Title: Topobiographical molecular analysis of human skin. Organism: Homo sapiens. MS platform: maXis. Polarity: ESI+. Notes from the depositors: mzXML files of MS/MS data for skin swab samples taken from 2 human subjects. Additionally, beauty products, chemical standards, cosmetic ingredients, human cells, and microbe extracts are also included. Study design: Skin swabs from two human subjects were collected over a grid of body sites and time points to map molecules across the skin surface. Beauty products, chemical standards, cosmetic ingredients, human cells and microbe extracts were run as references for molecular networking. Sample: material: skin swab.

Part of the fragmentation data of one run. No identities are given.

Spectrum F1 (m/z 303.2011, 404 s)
- TALL [over 50%]: 145.0844
- MEDIUM [10 to 50%]: 201.1453 / 146.0862 / 117.0145
- SHORT [up to 10%]: 212.9718 / 89.0215 / 199.1688 / 285.1031 / 191.0903 / 173.0846 / 147.0932 / 90.0200 / 99.0090 / 143.0784 / 219.1643 / 267.1985 / 285.2781 / 202.1497

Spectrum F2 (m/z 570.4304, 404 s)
- TALL [over 50%]: 553.4281
- MEDIUM [10 to 50%]: 371.2248 / 554.4327 / 177.1098 / 133.0841 / 271.2594
- SHORT [up to 10%]: 265.1649 / 372.2309 / 315.2848 / 221.1367 / 555.4323 / 327.1961 / 283.1679 / 183.2100 / 266.1628 / 316.2908 / 509.3946 / 131.0704

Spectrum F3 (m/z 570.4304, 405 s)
- TALL [over 50%]: 553.4283
- MEDIUM [10 to 50%]: 371.2256 / 554.4321 / 133.0841 / 177.1096
- SHORT [up to 10%]: 221.1352 / 372.2281 / 315.2888 / 271.2605 / 555.4329 / 183.2085

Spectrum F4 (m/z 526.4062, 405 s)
- TALL [over 50%]: 509.4036 / 327.2000
- MEDIUM [10 to 50%]: 510.4058 / 133.0841 / 328.2042 / 177.1105
- SHORT [up to 10%]: 221.1351 / 315.2873 / 283.1750 / 511.4061 / 183.2073 / 271.2611 / 134.0869 / 265.1651 / 421.3587

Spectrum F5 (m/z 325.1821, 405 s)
- TALL [over 50%]: 285.2739 / 286.2861
- MEDIUM [10 to 50%]: 137.0482 / 323.2581 / 152.0423 / 167.1121 / 207.1255 / 127.1510 / 201.1801 / 97.0955 / 153.1597 / 286.0507 / 113.9537 / 118.0780 / 289.1086

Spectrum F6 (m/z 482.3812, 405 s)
- TALL [over 50%]: 465.3754 / 283.1735
- MEDIUM [10 to 50%]: 466.3804 / 133.0837 / 177.1103 / 284.1765
- SHORT [up to 10%]: 467.3769 / 239.1427 / 271.2616 / 195.1196 / 183.2081 / 227.2343 / 461.2632 / 221.1358 / 285.1717 / 117.0884

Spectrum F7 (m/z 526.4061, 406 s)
- TALL [over 50%]: 509.4022
- MEDIUM [10 to 50%]: 327.1991 / 510.4057 / 133.0839 / 177.1108
- SHORT [up to 10%]: 315.2860 / 221.1363 / 328.2009 / 511.4075 / 271.2611 / 183.2071 / 465.3778 / 265.1622

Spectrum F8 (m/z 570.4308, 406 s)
- TALL [over 50%]: 553.4286
- MEDIUM [10 to 50%]: 371.2237 / 554.4308 / 177.1106 / 133.0839 / 315.2853 / 271.2614 / 372.2307
- SHORT [up to 10%]: 265.1629 / 555.4345 / 221.1375 / 183.2093 / 283.1751 / 161.1137 / 178.1125

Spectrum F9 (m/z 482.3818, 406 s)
- TALL [over 50%]: 465.3771 / 283.1729
- MEDIUM [10 to 50%]: 466.3799 / 284.1756 / 133.0844 / 177.1108
- SHORT [up to 10%]: 221.1346 / 467.3803 / 271.2599 / 195.1197 / 315.2864 / 239.1465 / 183.2089 / 285.1753 / 227.2334

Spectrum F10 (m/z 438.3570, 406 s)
- TALL [over 50%]: 239.1471 / 421.3500
- MEDIUM [10 to 50%]: 133.0844 / 240.1492 / 177.1103 / 422.3540
- SHORT [up to 10%]: 221.1363 / 423.3609 / 183.2068 / 315.2849 / 195.1234 / 155.0982 / 227.2340 / 134.0852

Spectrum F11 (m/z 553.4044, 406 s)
- TALL [over 50%]: 371.2268 / 133.0845
- MEDIUM [10 to 50%]: 177.1088 / 271.2592 / 315.2901 / 183.2084 / 372.2308 / 353.2169 / 134.0903 / 327.1905 / 221.1381 / 283.1736 / 135.0955 / 117.0906 / 309.1912 / 316.2869 / 105.0694
- SHORT [up to 10%]: 359.3170 / 551.3325 / 105.0328 / 178.0968 / 255.2280

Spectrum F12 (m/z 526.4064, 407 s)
- TALL [over 50%]: 509.4024 / 327.1995
- MEDIUM [10 to 50%]: 523.2189 / 510.4050 / 524.2183 / 133.0843 / 177.1101 / 511.4062
- SHORT [up to 10%]: 328.2003 / 315.2867 / 271.2601 / 239.1469 / 221.1362 / 265.1594 / 397.0786 / 183.2093 / 309.1870 / 316.2937
